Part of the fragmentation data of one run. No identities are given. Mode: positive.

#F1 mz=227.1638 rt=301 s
95.0502 78
107.0873 49
109.1006 70
127.1111 49
165.1661 46
191.1416 100
193.1168 71
204.1556 48
209.1536 66
210.1543 54

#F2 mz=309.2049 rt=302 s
85.0657 85
113.0598 71
149.0228 65
149.0938 72
192.1344 84
273.1798 79
275.2009 74
290.1361 67
291.1948 73
293.2106 100

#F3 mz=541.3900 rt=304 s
117.0899 64
163.1130 24
175.1341 100
177.1257 20
227.1706 26
233.1726 21
331.1853 22
539.2849 22
539.3151 24
541.3920 49

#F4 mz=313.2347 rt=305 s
81.0742 16
123.1171 28
141.0895 24
209.1156 24
277.2195 21
278.2220 20
279.1915 25
295.2262 23
297.1991 20
313.2335 100

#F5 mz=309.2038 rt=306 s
121.0648 73
133.0630 51
137.0604 90
161.0569 76
162.0661 49
178.0770 50
235.0741 79
291.1950 89
307.1878 70
309.1992 100

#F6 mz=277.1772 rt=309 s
125.0432 9
149.0232 25
158.0692 9
163.1129 10
171.1390 16
177.1230 9
260.1826 12
261.1174 12
261.1488 13
277.1751 100

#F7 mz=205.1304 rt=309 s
120.9991 13
122.0709 15
143.0896 13
162.0584 13
163.0952 14
173.1057 16
182.0464 13
191.0198 14
202.1011 15
205.1309 100

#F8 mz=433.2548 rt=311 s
119.0823 10
151.1138 8
157.1010 10
227.1270 15
247.1258 8
251.1559 10
259.1256 8
375.2099 9
431.2396 12
433.2546 100

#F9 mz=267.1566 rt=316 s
107.0851 13
133.1029 15
137.1083 10
225.0789 9
231.0959 14
233.1686 10
249.1479 17
249.1867 19
251.2045 18
267.1550 100

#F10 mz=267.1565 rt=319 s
151.1480 11
167.1059 16
172.1028 11
190.0923 13
205.1253 17
209.1184 14
249.1463 17
251.1596 12
251.2180 11
267.1562 100

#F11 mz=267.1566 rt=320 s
85.1018 11
109.0623 15
109.0996 11
111.0834 16
167.1026 17
210.1486 12
228.2318 15
248.1393 12
249.1815 13
267.1548 100

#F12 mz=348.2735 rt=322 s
151.0917 11
199.0658 10
217.1462 14
227.2009 100
228.2041 36
241.0750 12
253.1944 10
287.1264 10
346.3117 23
348.2760 66

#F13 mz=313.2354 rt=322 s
113.0576 11
139.1069 13
141.1297 16
167.1058 12
173.1156 12
175.1073 16
275.1971 13
279.2335 15
295.2266 22
313.2334 100

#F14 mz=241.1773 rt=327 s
105.0736 30
107.0905 39
117.0710 30
121.1019 32
123.0768 32
124.0846 30
166.0819 42
191.1462 39
208.1001 31
241.1736 100

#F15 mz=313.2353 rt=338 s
109.1023 22
155.1057 26
173.1188 22
193.1240 20
224.1164 17
277.2173 22
279.2318 33
293.1440 17
295.2197 67
313.2345 100

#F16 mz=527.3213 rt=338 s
125.0952 56
145.1031 31
165.1259 31
385.2207 58
399.2333 33
507.3621 34
509.3108 36
511.3147 32
525.3279 31
527.3212 100

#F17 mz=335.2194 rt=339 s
119.0845 7
125.0992 6
126.0804 6
133.0806 8
170.1651 6
195.1264 12
281.1937 6
290.2236 11
333.2003 7
335.2165 100

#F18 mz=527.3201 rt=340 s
227.1275 49
231.1743 44
233.1910 35
275.1984 36
355.2113 64
385.2164 38
399.2443 39
473.3588 51
509.3072 39
527.3226 100

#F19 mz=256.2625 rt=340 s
89.0589 8
103.0697 10
111.0834 9
123.0768 10
123.1143 11
143.0873 8
213.1320 10
221.2209 9
237.1807 14
256.2633 100

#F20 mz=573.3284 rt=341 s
213.1107 55
227.1258 100
245.1392 38
385.2252 47
386.2200 29
397.2165 41
399.2374 33
417.2447 32
555.3114 98
571.3563 34

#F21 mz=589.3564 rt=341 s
125.0942 40
171.0996 45
227.1274 76
245.1369 39
383.2463 47
401.2501 44
429.2470 51
570.3520 37
571.3479 100
587.3320 41

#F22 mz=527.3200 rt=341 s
83.0474 82
125.0941 98
127.0759 76
143.1061 81
155.1111 68
171.1012 66
355.2101 68
471.3529 66
509.3020 73
527.3170 100

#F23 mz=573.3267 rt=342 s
171.1006 39
227.1286 100
367.2109 38
383.2037 46
385.2201 78
537.2996 47
537.3362 44
555.3125 74
556.3138 36
573.3344 35

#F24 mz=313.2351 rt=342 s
95.0830 19
99.0791 21
121.0993 25
137.0962 20
155.1082 26
189.1174 21
277.2218 17
294.2142 22
295.2284 27
313.2340 100

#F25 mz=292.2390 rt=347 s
99.0843 11
153.0899 15
161.0980 11
175.1124 14
238.2538 11
256.2614 100
257.1878 13
273.1816 14
276.2259 14
292.2378 58

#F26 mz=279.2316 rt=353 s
95.0849 76
119.0849 80
121.1030 69
135.1159 70
147.1151 64
149.0226 100
203.1780 70
243.2108 66
261.2213 63
279.2353 66

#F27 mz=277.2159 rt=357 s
93.0700 22
95.0840 19
99.0460 27
107.0856 31
109.1048 37
111.0792 30
121.1008 38
133.0998 21
149.0243 39
277.2119 100

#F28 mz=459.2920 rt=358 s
105.0673 5
111.1197 4
151.1111 6
175.1465 5
191.1075 6
269.1575 6
345.1540 5
444.2911 5
457.2987 5
459.2910 100

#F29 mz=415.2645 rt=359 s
124.1221 4
135.0878 5
160.0872 4
280.2049 4
317.7032 5
361.2756 8
394.2596 5
396.3106 12
413.3016 4
415.2660 100

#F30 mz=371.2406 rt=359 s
161.1281 15
217.1411 14
293.2036 15
305.7030 13
314.2082 13
331.1995 13
351.2586 20
353.2403 15
369.2704 15
371.2384 100

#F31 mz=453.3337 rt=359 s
123.0788 23
125.0979 46
179.1009 30
193.1163 21
199.1675 59
309.2194 21
435.3214 24
437.3319 39
451.2915 24
453.3311 100

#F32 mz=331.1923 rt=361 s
118.0875 54
136.0765 48
163.1408 48
221.1824 48
237.1338 49
240.1220 49
313.1784 96
329.1869 51
329.2279 97
331.1917 100

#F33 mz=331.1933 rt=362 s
97.0996 78
123.1188 98
161.1335 74
173.1335 80
185.0296 100
255.2277 80
313.1830 98
314.1912 69
329.3683 72
331.1952 71

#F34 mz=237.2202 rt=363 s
87.0792 24
97.1037 31
121.0976 33
123.1142 24
133.1012 26
135.1188 26
166.1228 24
219.1368 24
219.2095 39
237.2193 100

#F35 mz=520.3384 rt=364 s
107.0850 30
157.1216 29
161.1342 32
175.1545 28
184.0748 36
227.1286 30
501.3214 30
517.3091 36
518.3055 33
520.3345 100

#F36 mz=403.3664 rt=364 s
95.0843 6
102.0549 6
136.1135 5
268.2629 100
269.2669 20
320.2909 7
384.3108 17
385.3132 7
401.2856 6
403.3675 81

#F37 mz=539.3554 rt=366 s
105.0681 54
109.0622 58
125.0970 69
143.1053 77
147.1146 87
169.0956 54
227.1250 94
521.3489 100
523.3614 52
537.3351 71

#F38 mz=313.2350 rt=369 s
121.0988 39
123.1165 51
125.0963 41
133.0989 33
163.1061 32
267.2267 33
279.2307 33
293.2102 41
295.2597 37
313.2313 100

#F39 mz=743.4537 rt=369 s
172.1027 21
227.1280 100
228.1305 21
245.1397 32
275.1975 21
293.2105 37
415.2305 58
537.3444 35
569.3277 40
707.4365 42

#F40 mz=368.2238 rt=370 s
81.0717 9
91.0521 14
171.0080 13
185.0285 9
309.1870 8
327.1984 100
328.1998 10
345.2088 70
346.2107 25
350.1919 7

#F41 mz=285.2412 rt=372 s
91.0568 62
155.1431 57
163.1509 56
179.1129 67
211.2081 87
221.1869 99
237.1888 65
239.1985 100
253.1057 91
254.1663 59

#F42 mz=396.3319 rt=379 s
89.0582 14
103.0372 7
133.0848 15
177.1112 10
229.2163 5
239.1491 14
335.2751 7
379.3057 100
380.3068 16
396.3333 13

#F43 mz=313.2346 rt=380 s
151.1113 2
157.1009 3
161.1360 4
217.1942 4
219.2088 3
249.2241 3
271.2476 3
277.2135 2
291.6889 3
313.2348 100

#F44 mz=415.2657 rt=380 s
97.0623 6
159.1208 4
163.0774 5
184.0980 4
237.2227 5
253.1596 5
334.7371 4
357.2570 5
413.4403 4
415.2659 100

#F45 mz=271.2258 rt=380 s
95.0830 13
111.1178 12
143.1040 12
151.1406 14
163.0851 10
207.2065 11
217.1929 13
235.2038 15
253.2141 21
271.2243 100

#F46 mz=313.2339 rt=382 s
91.0511 6
97.0975 4
99.0467 4
121.1012 5
123.0811 4
152.0805 4
293.2153 6
295.2251 12
311.3288 5
313.2336 100

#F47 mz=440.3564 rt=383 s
133.0851 88
177.1094 35
273.2419 26
283.1705 38
363.3138 32
379.3060 32
423.3323 100
424.3322 35
425.3347 30
440.3582 57

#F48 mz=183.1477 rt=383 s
81.0681 8
105.0321 9
119.0822 9
124.0868 9
130.8833 9
137.1011 9
139.0799 11
141.0871 10
156.1384 51
183.1473 100

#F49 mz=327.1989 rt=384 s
105.0668 34
109.0990 30
123.1143 28
171.0106 26
185.0241 31
261.2195 25
291.1934 32
307.2595 24
309.2285 25
327.2019 100

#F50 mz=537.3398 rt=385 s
123.0746 6
135.0803 6
245.1345 6
279.1531 6
286.3069 6
517.3113 7
534.3704 10
535.3222 9
535.3681 10
537.3392 100

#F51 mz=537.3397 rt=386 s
195.1333 13
227.1288 13
245.1405 12
275.1986 16
349.2357 12
521.3285 13
534.3677 20
535.3214 12
535.3661 13
537.3387 100

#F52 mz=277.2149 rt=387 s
107.0840 16
127.1126 17
149.0199 18
149.1333 18
161.1334 26
205.0854 19
233.0310 18
249.2430 18
257.1387 18
277.2141 100

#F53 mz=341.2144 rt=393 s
91.0523 59
107.0837 51
113.0956 53
123.1158 61
163.1468 48
165.1224 52
171.0089 64
323.2537 50
339.2884 100
341.2150 100

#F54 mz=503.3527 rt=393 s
97.0975 8
125.0957 8
129.0542 6
231.1206 6
297.2188 6
397.1731 7
433.1932 9
451.2013 9
501.3065 8
503.3524 100

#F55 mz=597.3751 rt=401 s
163.1485 5
205.1223 5
301.1389 35
302.1451 4
319.2238 77
320.2266 24
321.2289 5
509.2713 6
559.3766 4
595.3795 100

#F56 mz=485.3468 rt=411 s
89.0595 31
133.0837 54
149.1317 28
173.1389 41
183.1182 29
217.1529 33
247.2040 39
359.2017 47
483.3470 39
485.3435 100

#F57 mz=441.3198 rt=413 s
133.0864 29
135.1157 20
215.0898 22
247.2147 36
315.1803 58
317.1854 21
407.2954 27
425.3418 22
439.3361 21
441.3166 100

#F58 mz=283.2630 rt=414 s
95.0843 100
111.1158 77
135.1141 75
143.1060 64
199.1721 75
225.2191 69
247.2385 68
249.2163 73
265.2490 66
267.1492 58

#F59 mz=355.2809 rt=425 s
98.1032 11
149.1358 7
161.1323 7
182.1171 9
200.1277 11
291.2640 9
337.2750 7
339.2554 10
353.3512 14
355.2818 100

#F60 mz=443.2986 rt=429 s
125.0615 4
135.1111 5
157.0995 4
399.3609 4
407.3318 6
415.2632 7
425.3259 6
441.3258 6
441.3587 7
443.2980 100

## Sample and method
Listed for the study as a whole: Homo sapiens, environmental samples
Instrument: maXis
Study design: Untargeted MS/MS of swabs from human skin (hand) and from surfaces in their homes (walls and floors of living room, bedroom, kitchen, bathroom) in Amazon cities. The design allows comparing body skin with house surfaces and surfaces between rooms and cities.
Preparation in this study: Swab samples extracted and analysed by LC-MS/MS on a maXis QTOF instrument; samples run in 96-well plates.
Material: house floor surface
Dataset: Amazon skin and environmental samples
